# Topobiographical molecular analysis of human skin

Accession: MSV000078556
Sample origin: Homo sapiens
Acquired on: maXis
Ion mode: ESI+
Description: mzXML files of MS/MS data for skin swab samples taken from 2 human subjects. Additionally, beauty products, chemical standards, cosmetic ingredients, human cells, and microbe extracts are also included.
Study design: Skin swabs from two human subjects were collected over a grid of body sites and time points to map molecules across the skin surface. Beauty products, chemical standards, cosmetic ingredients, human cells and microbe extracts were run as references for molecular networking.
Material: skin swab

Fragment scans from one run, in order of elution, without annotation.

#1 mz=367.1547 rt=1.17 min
97.987, 63
228.998, 63
243.095, 52
250.093, 75
277.906, 55
283.132, 58
300.207, 75
305.908, 66
308.054, 55
365.000, 58
365.136, 1000

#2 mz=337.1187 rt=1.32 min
98.105, 808
143.087, 1000
163.080, 731
181.040, 769
202.968, 769
207.141, 1000
239.948, 769
335.133, 731

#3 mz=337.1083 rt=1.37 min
230.876, 28
251.144, 32
253.044, 31
268.892, 31
283.900, 29
292.881, 28
297.075, 28
313.141, 32
314.384, 32
323.116, 34
335.270, 25
337.103, 1000

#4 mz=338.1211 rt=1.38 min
137.029, 1000
220.182, 864
310.925, 909
311.178, 864
318.231, 909
332.217, 909

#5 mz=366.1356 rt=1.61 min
177.916, 253
259.845, 289
366.139, 1000

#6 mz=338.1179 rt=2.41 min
218.904, 1000
300.073, 950
319.172, 950

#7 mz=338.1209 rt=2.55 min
205.024, 1000
214.881, 950
291.125, 950

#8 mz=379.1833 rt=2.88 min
116.964, 119
132.955, 99
147.006, 108
172.016, 87
173.028, 180
189.023, 131
191.033, 116
217.052, 439
218.054, 134
235.063, 1000
236.061, 110
322.111, 90
334.148, 137
335.152, 113

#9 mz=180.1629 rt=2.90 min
95.024, 60
101.097, 81
107.071, 486
111.014, 58
119.054, 145
126.045, 98
128.060, 132
145.017, 239
154.075, 488
163.028, 271
163.133, 1000
164.136, 64
169.096, 62
175.066, 94

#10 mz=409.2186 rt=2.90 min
129.022, 193
131.037, 121
147.029, 94
149.050, 138
175.067, 94
193.076, 94
201.083, 83
219.088, 130
237.104, 94
247.086, 1000
248.091, 256
265.095, 576
363.207, 154
364.205, 72

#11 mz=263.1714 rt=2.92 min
104.034, 86
111.960, 89
129.002, 105
130.086, 128
145.014, 105
175.985, 105
181.109, 125
182.106, 1000
201.079, 195
217.048, 218
219.092, 89
232.040, 148
235.062, 222
261.110, 160

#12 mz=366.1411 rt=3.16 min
147.048, 189
185.112, 170
186.940, 207
213.081, 207
243.103, 368
263.908, 217
268.085, 217
285.178, 189
295.162, 245
316.075, 189
347.289, 189
366.137, 1000

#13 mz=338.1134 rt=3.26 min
283.931, 1000

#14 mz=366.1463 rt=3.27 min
128.112, 1000
309.158, 957
339.223, 565
345.225, 870

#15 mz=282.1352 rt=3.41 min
149.134, 53
164.082, 61
191.177, 56
209.118, 56
223.045, 61
223.094, 1000
223.247, 99
224.098, 161
225.094, 53
265.137, 58
277.141, 61

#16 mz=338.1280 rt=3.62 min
232.559, 1000
298.931, 731

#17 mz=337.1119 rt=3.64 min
141.991, 636
199.014, 576
215.033, 636
255.019, 576
317.140, 636
319.751, 697
335.228, 1000

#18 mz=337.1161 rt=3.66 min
171.147, 815
194.876, 704
201.856, 889
211.150, 815
232.881, 1000
251.119, 741
260.952, 778
273.072, 889
335.167, 741

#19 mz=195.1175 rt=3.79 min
101.954, 51
110.050, 69
125.035, 54
128.112, 57
137.040, 78
139.050, 45
141.979, 69
153.067, 167
165.079, 75
175.037, 57
179.111, 57
193.095, 57
193.156, 57
195.115, 1000

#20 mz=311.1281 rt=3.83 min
105.034, 82
160.991, 72
179.002, 160
197.014, 188
214.073, 188
215.025, 175
223.080, 1000
224.080, 204
232.082, 175
266.070, 62
269.069, 106
288.107, 62
293.194, 70
309.125, 75

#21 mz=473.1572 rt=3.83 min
105.032, 89
160.989, 161
179.006, 97
197.010, 242
215.027, 169
227.032, 93
276.122, 97
277.143, 148
279.052, 182
296.054, 97
297.064, 1000
298.065, 161
373.094, 102
427.137, 102

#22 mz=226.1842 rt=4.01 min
100.070, 525
105.935, 600
108.020, 800
114.970, 1000
128.105, 525
137.966, 625
138.125, 525
142.978, 850
143.997, 525
149.056, 875
163.150, 975
163.940, 575
164.985, 600
180.173, 900

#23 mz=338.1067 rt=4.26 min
142.053, 528
250.939, 358
268.899, 377
269.202, 377
275.264, 377
338.108, 1000

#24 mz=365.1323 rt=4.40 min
134.082, 60
152.059, 50
243.103, 45
327.156, 50
365.136, 1000

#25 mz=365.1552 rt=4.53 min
243.100, 1000
309.997, 800
336.945, 760
349.185, 800

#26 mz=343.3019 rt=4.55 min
104.075, 17
105.036, 47
109.097, 17
135.080, 14
145.068, 16
145.099, 18
163.076, 113
164.074, 35
175.095, 14
182.224, 45
191.084, 17
197.008, 14
240.232, 1000
241.235, 238

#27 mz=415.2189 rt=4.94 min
118.071, 109
119.085, 1000
120.088, 92
127.034, 92
135.082, 214
156.954, 97
158.966, 88
187.111, 101
264.965, 92
269.104, 92
302.081, 97
313.169, 97
344.062, 92
344.206, 109

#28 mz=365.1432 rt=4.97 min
133.085, 453
179.058, 396
207.895, 453
243.099, 1000
302.043, 358
341.093, 358

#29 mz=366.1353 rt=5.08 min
91.057, 1000
237.041, 800
243.101, 920
303.292, 800

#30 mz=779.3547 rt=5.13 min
333.908, 52
365.137, 106
435.161, 57
437.195, 1000
438.195, 466
439.201, 79
519.158, 57
634.867, 52
722.274, 57
724.530, 57
